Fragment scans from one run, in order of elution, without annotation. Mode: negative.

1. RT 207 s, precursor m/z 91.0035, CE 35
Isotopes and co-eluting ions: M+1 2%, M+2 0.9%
53.9698 0.85 | 76.2579 1.00 | 78.2501 0.91

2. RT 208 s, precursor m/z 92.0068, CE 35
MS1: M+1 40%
63.4314 0.80 | 66.0594 0.89 | 67.4187 0.88 | 78.6614 0.75 | 89.7898 1.00

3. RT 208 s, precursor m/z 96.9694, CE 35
78.9587 1.00 | 79.9570 0.99

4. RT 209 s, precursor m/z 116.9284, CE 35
73.0292 0.09 | 99.9255 1.00 | 116.9282 0.82

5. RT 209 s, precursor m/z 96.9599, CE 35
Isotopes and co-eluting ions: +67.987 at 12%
78.9587 0.45 | 79.9571 0.42 | 96.9598 1.00

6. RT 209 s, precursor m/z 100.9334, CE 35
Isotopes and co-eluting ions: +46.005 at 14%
57.6506 0.96 | 62.8814 0.94 | 62.9663 0.91 | 89.5849 1.00 | 91.8628 0.96

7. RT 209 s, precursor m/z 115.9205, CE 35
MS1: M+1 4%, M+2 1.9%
65.0804 0.12 | 97.9310 0.17 | 99.9255 1.00 | 103.9398 0.10 | 115.9204 0.58

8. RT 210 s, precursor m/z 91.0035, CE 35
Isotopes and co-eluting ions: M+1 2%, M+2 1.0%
51.8113 0.71 | 51.8169 0.74 | 53.7584 0.88 | 55.4664 0.70 | 55.6726 0.80 | 75.8130 0.96 | 79.7214 0.83 | 85.8449 1.00

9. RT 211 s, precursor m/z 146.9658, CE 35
61.9881 1.00

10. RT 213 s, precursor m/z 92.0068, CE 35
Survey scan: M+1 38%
50.6221 0.80 | 52.4301 0.88 | 53.7265 0.84 | 57.6735 0.94 | 71.6669 1.00 | 80.4691 0.87 | 86.4920 0.98

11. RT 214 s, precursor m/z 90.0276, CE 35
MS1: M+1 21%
51.6332 0.29 | 51.8960 0.30 | 60.2185 0.31 | 67.7498 0.27 | 77.1593 0.27 | 77.4011 0.27 | 80.1363 0.33 | 81.7471 0.29
90.0275 1.00

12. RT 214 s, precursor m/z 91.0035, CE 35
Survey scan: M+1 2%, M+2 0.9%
51.0858 0.91 | 52.8227 0.86 | 52.9026 0.85 | 58.6267 0.88 | 61.5814 0.87 | 62.8771 1.00 | 72.9927 0.98

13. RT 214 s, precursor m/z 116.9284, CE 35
73.0292 0.10 | 99.9255 1.00 | 116.9282 0.88

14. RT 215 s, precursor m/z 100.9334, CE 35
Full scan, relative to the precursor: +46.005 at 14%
52.4198 0.93 | 57.0341 1.00 | 62.8269 0.87 | 82.3333 0.80 | 95.4223 0.86 | 96.8685 0.92

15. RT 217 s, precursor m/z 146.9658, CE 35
61.9881 1.00 | 102.9318 0.05

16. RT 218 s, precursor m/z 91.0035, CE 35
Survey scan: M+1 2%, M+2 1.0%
56.9248 0.64 | 58.4954 0.68 | 58.9257 0.58 | 59.5613 0.63 | 60.8175 0.56 | 62.7958 0.52 | 72.1666 0.63 | 72.9930 1.00
74.2162 0.66

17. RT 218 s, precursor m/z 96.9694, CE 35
78.9587 0.94 | 79.9571 1.00

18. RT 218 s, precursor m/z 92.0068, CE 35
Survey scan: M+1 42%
51.5910 0.97 | 52.4177 0.98 | 52.6917 0.98 | 57.1699 1.00 | 71.2221 0.91 | 79.5550 0.95

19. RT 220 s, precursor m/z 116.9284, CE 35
73.0292 0.10 | 99.9255 1.00 | 116.9282 0.80

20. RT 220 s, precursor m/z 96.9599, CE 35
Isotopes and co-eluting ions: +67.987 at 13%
78.9587 0.47 | 79.9571 0.48 | 96.9598 1.00

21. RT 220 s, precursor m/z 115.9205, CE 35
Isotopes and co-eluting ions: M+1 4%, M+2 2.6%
59.0136 0.15 | 74.0244 0.14 | 99.9255 1.00 | 114.0490 0.13 | 115.9204 0.79

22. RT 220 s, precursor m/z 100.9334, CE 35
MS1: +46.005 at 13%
53.1910 0.75 | 57.0343 1.00 | 69.7799 0.72 | 87.2050 0.77 | 91.5018 0.82

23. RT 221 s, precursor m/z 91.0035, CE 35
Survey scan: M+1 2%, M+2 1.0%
56.0538 0.94 | 68.4198 1.00 | 71.4148 0.98 | 80.7780 0.97

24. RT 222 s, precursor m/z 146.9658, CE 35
61.9881 1.00 | 102.9317 0.05

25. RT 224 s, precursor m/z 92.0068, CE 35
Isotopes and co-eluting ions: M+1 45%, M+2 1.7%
51.7455 0.99 | 74.1671 0.99 | 84.7100 1.00

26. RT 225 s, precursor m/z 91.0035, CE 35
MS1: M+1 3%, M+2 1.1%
63.9733 0.96 | 64.0654 0.88 | 77.0888 0.98 | 79.9411 1.00

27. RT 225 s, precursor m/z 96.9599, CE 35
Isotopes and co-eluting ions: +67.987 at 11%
78.9587 0.44 | 79.9570 0.44 | 96.9598 1.00

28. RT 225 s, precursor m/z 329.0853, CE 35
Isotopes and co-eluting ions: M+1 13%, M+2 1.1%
61.9881 1.00

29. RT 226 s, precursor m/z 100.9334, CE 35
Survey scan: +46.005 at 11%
51.9610 0.51 | 57.0344 0.75 | 59.0136 0.56 | 71.9375 0.58 | 76.0853 0.56 | 100.9335 1.00

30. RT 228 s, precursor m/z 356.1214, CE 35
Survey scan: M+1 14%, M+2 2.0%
89.0241 1.00

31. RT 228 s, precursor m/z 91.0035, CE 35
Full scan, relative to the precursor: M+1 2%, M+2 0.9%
50.2038 0.83 | 58.4326 0.86 | 75.2278 1.00 | 76.4483 0.95 | 85.3123 0.99 | 88.9775 0.93

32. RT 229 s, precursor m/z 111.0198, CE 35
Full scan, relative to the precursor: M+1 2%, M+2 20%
56.2098 0.15 | 57.8536 0.16 | 61.5423 0.16 | 78.3931 0.16 | 80.3241 0.19 | 85.5136 0.16 | 92.4133 0.17 | 111.0197 1.00

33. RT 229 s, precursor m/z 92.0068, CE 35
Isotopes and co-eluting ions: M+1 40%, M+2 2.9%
50.8737 0.88 | 51.3248 0.82 | 52.5828 0.98 | 56.8312 1.00 | 74.2157 0.98

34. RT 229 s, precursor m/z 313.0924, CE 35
134.0469 1.00 | 135.0440 0.17 | 135.0503 0.50

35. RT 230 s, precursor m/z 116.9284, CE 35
73.0292 0.09 | 99.9255 1.00 | 116.9282 0.89

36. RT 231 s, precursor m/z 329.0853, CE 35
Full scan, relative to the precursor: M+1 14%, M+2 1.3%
61.9881 1.00

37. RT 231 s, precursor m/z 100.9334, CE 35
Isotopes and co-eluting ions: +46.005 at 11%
50.3602 0.78 | 56.8511 0.93 | 57.0345 1.00 | 59.2980 0.80 | 61.9034 0.79 | 64.7363 0.84 | 65.8409 0.76

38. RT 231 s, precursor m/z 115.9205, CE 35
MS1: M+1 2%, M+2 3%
53.0740 0.10 | 70.9325 0.12 | 74.0247 0.09 | 97.9308 0.18 | 99.9255 1.00 | 115.9204 0.70

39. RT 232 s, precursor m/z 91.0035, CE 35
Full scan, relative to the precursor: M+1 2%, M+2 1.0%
51.6314 0.87 | 53.2624 0.83 | 56.8502 0.78 | 63.5490 0.82 | 67.8046 0.86 | 76.0519 1.00 | 76.9920 0.89

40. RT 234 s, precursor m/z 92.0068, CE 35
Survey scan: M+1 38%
62.3255 0.84 | 65.7879 0.89 | 66.0341 1.00 | 73.3164 0.83

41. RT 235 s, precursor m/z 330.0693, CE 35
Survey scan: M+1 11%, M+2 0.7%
61.9881 1.00

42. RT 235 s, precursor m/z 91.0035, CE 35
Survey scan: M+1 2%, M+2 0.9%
51.0500 0.85 | 63.9624 0.83 | 67.0722 0.88 | 76.0530 1.00

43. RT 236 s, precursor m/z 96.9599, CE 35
78.9587 0.43 | 79.9570 0.51 | 96.9598 1.00

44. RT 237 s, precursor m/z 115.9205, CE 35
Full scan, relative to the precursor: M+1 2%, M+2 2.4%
72.0452 0.15 | 96.9556 0.10 | 97.9311 0.20 | 99.9255 1.00 | 115.9205 0.61

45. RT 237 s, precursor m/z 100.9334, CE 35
53.2585 0.68 | 56.8296 1.00 | 59.0909 0.68 | 64.7784 0.64 | 67.9392 0.70 | 86.7931 0.69

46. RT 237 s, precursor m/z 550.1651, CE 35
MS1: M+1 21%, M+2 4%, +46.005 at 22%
135.0309 0.43 | 150.0418 0.52 | 267.0734 1.00 | 282.0842 0.61

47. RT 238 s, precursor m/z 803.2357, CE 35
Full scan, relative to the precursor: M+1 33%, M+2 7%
135.0309 0.38 | 267.0734 1.00

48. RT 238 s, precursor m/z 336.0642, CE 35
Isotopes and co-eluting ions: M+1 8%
92.0252 0.05 | 135.0309 1.00 | 136.0281 0.14 | 136.0344 0.52 | 227.8860 0.03 | 243.8796 0.08 | 261.8900 0.11 | 263.1363 0.03
267.0732 0.20 | 268.0770 0.64

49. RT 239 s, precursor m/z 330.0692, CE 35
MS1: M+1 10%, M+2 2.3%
61.9881 1.00

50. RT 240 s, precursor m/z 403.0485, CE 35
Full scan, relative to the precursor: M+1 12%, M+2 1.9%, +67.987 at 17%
135.0309 1.00 | 253.7765 0.03 | 267.0732 0.98 | 288.0316 0.03 | 289.8855 0.03 | 335.0612 0.21

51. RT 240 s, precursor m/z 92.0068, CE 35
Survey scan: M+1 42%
60.0962 0.84 | 77.4474 0.85 | 90.1568 1.00

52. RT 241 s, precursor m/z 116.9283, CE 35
73.0292 0.08 | 99.9255 1.00 | 116.9282 0.85

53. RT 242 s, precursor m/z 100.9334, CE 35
52.3634 0.62 | 57.4667 0.64 | 100.9330 1.00

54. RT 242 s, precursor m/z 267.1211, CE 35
92.0251 0.06 | 108.0200 0.03 | 135.0309 1.00

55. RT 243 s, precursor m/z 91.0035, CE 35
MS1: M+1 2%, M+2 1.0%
53.9918 1.00 | 55.5863 0.87 | 84.1396 0.96

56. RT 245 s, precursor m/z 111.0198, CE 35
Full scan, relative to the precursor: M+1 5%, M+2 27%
50.9856 0.17 | 73.9923 0.16 | 85.0900 0.14 | 111.0197 1.00

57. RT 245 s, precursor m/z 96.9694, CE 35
78.9588 1.00 | 79.9571 0.95

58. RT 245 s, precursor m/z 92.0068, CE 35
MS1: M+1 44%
57.8305 0.77 | 59.2876 0.78 | 67.6458 0.84 | 71.5427 1.00 | 75.8651 0.88

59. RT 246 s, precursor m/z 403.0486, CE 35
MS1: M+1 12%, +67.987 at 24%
81.9115 0.40 | 86.1101 0.42 | 135.0309 0.93 | 149.9297 0.46 | 168.9330 0.40 | 246.0366 0.40 | 261.8909 0.60 | 267.0727 1.00
379.3032 0.49

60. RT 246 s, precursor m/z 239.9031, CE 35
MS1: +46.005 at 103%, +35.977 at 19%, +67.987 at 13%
50.2709 0.06 | 56.3902 0.06 | 56.6530 0.07 | 68.7639 0.07 | 69.1734 0.05 | 69.6991 0.06 | 82.1100 0.05 | 93.0975 0.05
93.2512 0.06 | 95.3046 0.06 | 98.0943 0.05 | 101.3131 0.07 | 127.7152 0.06 | 173.5401 1.00

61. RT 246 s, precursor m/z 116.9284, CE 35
73.0292 0.08 | 99.9255 1.00 | 116.9282 0.96

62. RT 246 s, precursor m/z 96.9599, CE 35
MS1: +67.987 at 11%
78.9587 0.51 | 79.9570 0.48 | 96.9598 1.00

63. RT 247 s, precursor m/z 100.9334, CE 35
57.0343 0.81 | 92.0155 0.49 | 100.9334 1.00

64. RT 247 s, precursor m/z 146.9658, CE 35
61.9881 1.00 | 102.9319 0.07

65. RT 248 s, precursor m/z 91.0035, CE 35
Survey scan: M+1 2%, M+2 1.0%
52.1006 0.88 | 52.4119 0.99 | 54.8185 0.92 | 66.8313 1.00

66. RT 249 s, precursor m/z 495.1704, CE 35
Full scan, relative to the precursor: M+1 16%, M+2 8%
61.9880 1.00

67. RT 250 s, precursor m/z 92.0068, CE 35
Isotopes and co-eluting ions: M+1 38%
52.2163 0.89 | 52.3778 0.88 | 60.1030 0.85 | 83.2174 1.00

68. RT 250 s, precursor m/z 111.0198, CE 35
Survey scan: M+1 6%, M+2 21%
52.7861 0.13 | 57.6367 0.14 | 77.0687 0.14 | 98.6063 0.14 | 104.3281 0.13 | 111.0197 1.00

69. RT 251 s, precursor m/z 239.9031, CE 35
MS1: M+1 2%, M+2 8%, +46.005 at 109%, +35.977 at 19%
55.0517 1.00 | 68.9295 0.80 | 86.0550 0.99 | 167.9183 0.87

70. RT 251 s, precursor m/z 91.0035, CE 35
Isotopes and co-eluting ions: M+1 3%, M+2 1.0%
50.3031 0.85 | 65.8172 0.83 | 83.0896 1.00

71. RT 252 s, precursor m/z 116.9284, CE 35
73.0292 0.07 | 99.9255 1.00 | 116.9282 0.87

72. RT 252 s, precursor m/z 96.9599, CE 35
78.9587 0.50 | 79.9571 0.48 | 96.9598 1.00

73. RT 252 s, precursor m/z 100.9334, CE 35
54.3110 0.43 | 55.3658 0.44 | 57.0344 1.00 | 60.6028 0.37 | 63.1176 0.40 | 84.1337 0.41 | 100.9333 0.75

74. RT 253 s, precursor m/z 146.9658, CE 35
61.9881 1.00 | 102.9318 0.05

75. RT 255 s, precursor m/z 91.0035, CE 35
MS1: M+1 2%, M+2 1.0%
51.5370 1.00 | 52.3879 0.99 | 54.2836 1.00 | 56.1391 0.95

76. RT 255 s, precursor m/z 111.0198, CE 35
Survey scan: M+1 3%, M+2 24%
52.6191 0.19 | 65.6085 0.18 | 69.6373 0.20 | 77.6060 0.20 | 79.3338 0.23 | 87.1915 0.19 | 92.8944 0.17 | 111.0196 1.00

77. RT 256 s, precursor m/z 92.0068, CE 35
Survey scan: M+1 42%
53.0707 0.77 | 68.3400 0.73 | 69.7759 0.98 | 74.5142 0.80 | 75.3508 0.85 | 81.1314 0.98 | 87.4798 1.00

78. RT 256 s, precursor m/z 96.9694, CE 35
78.9588 1.00 | 79.9571 0.89

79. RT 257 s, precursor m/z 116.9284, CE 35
59.0135 0.03 | 73.0292 0.07 | 99.9255 1.00 | 116.9282 0.87

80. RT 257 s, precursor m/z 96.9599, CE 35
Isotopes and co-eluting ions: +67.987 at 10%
78.9587 0.49 | 79.9571 0.45 | 96.9598 1.00

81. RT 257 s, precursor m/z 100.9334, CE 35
57.0342 0.91 | 92.9628 0.67 | 100.9334 1.00

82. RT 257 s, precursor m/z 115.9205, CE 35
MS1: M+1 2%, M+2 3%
51.0590 0.08 | 74.0246 0.09 | 85.9940 0.06 | 97.9310 0.10 | 99.9254 1.00 | 115.9204 0.84

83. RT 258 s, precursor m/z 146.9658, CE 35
61.9881 1.00 | 102.9319 0.04

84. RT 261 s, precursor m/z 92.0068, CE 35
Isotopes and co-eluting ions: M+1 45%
56.9977 0.86 | 57.3914 0.87 | 82.9257 1.00

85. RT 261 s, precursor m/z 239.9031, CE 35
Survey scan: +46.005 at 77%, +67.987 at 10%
53.0150 1.00 | 88.9209 0.91 | 109.1041 0.99 | 111.1526 0.93 | 233.8835 0.95

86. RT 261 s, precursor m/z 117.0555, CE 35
73.0292 0.08 | 99.9255 1.00

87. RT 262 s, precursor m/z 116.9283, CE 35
73.0292 0.09 | 99.9255 1.00 | 116.9282 0.88

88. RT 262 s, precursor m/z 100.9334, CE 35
57.0342 0.52 | 62.0730 0.50 | 83.9308 0.75 | 100.9335 1.00

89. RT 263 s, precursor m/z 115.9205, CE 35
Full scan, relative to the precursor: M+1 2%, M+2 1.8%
53.9059 0.06 | 97.9311 0.11 | 99.9255 1.00 | 115.9204 0.75

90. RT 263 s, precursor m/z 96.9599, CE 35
78.9588 0.49 | 79.9571 0.48 | 96.9598 1.00

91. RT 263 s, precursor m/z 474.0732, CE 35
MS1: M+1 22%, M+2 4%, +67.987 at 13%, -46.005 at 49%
82.9461 0.09 | 89.9406 0.03 | 101.9406 0.10 | 126.9359 0.19 | 127.9438 0.06 | 145.9305 0.09 | 175.0085 0.07 | 188.9878 0.03
216.9829 0.05 | 218.9985 0.44 | 221.0143 0.21 | 237.0091 0.17 | 265.0041 1.00 | 382.0616 0.05

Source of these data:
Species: Homo sapiens
Acquired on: Thermo Fusion Tribrid Orbitrap
Treatment: before FMT-AID
Clinical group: ulcerative colitis
Material: colon biopsy
Sample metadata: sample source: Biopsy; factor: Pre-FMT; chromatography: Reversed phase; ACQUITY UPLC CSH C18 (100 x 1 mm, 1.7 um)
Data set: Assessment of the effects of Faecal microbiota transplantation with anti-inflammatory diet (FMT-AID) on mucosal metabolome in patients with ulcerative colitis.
